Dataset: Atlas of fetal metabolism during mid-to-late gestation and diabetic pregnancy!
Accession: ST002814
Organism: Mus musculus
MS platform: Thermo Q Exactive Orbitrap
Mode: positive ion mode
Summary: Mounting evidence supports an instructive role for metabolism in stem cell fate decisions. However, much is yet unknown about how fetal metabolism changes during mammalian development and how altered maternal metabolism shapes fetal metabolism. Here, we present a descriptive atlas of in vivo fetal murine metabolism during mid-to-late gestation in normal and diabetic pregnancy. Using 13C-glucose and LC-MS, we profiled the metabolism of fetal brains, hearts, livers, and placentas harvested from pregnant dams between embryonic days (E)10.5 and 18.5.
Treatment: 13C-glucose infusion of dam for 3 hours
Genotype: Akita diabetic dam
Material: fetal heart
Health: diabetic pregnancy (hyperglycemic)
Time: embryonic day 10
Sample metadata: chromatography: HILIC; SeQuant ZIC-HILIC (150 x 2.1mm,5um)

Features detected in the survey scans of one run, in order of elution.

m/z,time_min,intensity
244.0339,11.00,1.0e4
300.9843,11.00,1.0e4
116.0379,11.00,9.2e3
177.9580,11.00,7.1e3
116.0572,11.00,5.3e3
279.0939,11.00,4.5e3
156.1388,11.00,3.8e3
134.1010,11.06,2.8e5
155.0795,11.06,1.3e5
74.0973,11.06,1.1e5
177.0615,11.06,3.5e4
344.1856,11.06,3.2e4
201.9732,11.06,2.7e4
158.9225,11.06,2.0e4
195.0597,11.06,2.0e4
196.0938,11.06,1.9e4
356.0588,11.06,1.5e4
177.0874,11.06,1.4e4
262.9075,11.06,1.4e4
275.0382,11.06,1.4e4
253.0976,11.06,1.1e4
280.9846,11.06,1.0e4
253.0562,11.06,8.3e3
212.0339,11.06,8.0e3
252.0637,11.06,7.9e3
217.0542,11.06,7.9e3
399.1454,11.06,6.6e3
139.0183,11.12,1.4e5
142.9485,11.12,1.3e5
203.0072,11.12,6.7e4
133.1388,11.12,4.2e4
217.9508,11.12,3.4e4
133.1152,11.12,3.3e4
163.1082,11.12,2.3e4
133.0818,11.12,2.2e4
139.1234,11.12,2.0e4
180.9045,11.12,1.1e4
133.1078,11.12,9.4e3
116.1046,11.12,9.3e3
235.0523,11.12,8.7e3
243.1585,11.12,7.9e3
297.9170,11.12,7.5e3
275.0265,11.12,7.5e3
167.1548,11.12,6.8e3
303.9215,11.12,6.5e3
124.0044,11.12,6.0e3
183.9752,11.12,5.7e3
322.9661,11.12,5.7e3
238.8990,11.12,5.6e3
78.9565,11.12,5.5e3
123.0077,11.12,5.5e3
196.1490,11.12,5.3e3
118.1010,11.12,4.7e3
218.8960,11.12,4.7e3
203.9706,11.12,4.5e3
189.1352,11.18,2.8e5
164.9305,11.18,4.7e4
306.0938,11.18,4.1e4
220.9258,11.18,3.1e4
328.0756,11.18,2.0e4
222.9213,11.18,1.2e4
300.8919,11.18,9.6e3
242.9075,11.18,8.8e3
186.9124,11.18,8.3e3
178.1080,11.18,6.4e3
240.9986,11.18,6.0e3
236.8996,11.18,5.6e3
405.2002,11.18,5.3e3
327.3376,11.18,5.0e3
179.9910,11.18,4.8e3
215.0770,11.18,4.2e3
153.0915,11.18,4.0e3
161.9993,11.18,3.8e3
223.9550,11.24,2.4e4
242.9998,11.24,2.2e4
260.0112,11.24,1.3e4
176.9241,11.24,5.5e3
302.9665,11.24,5.4e3
351.9379,11.24,4.9e3
104.0994,11.24,4.4e3
259.1492,11.24,4.3e3
340.8847,11.24,4.3e3
171.1728,11.24,4.2e3
202.9223,11.29,1.7e4
274.0575,11.29,1.4e4
372.2167,11.29,1.3e4
168.9465,11.29,1.3e4
290.0352,11.29,8.9e3
428.2762,11.29,8.5e3
239.9648,11.29,7.6e3
313.0008,11.29,6.2e3
316.9617,11.29,6.0e3
188.1399,11.29,5.6e3
274.9945,11.29,4.9e3
136.9466,11.29,4.8e3
284.9887,11.29,4.7e3
128.0824,11.29,4.7e3
141.1390,11.29,4.7e3
432.8882,11.29,4.2e3
137.0714,11.35,7.0e4
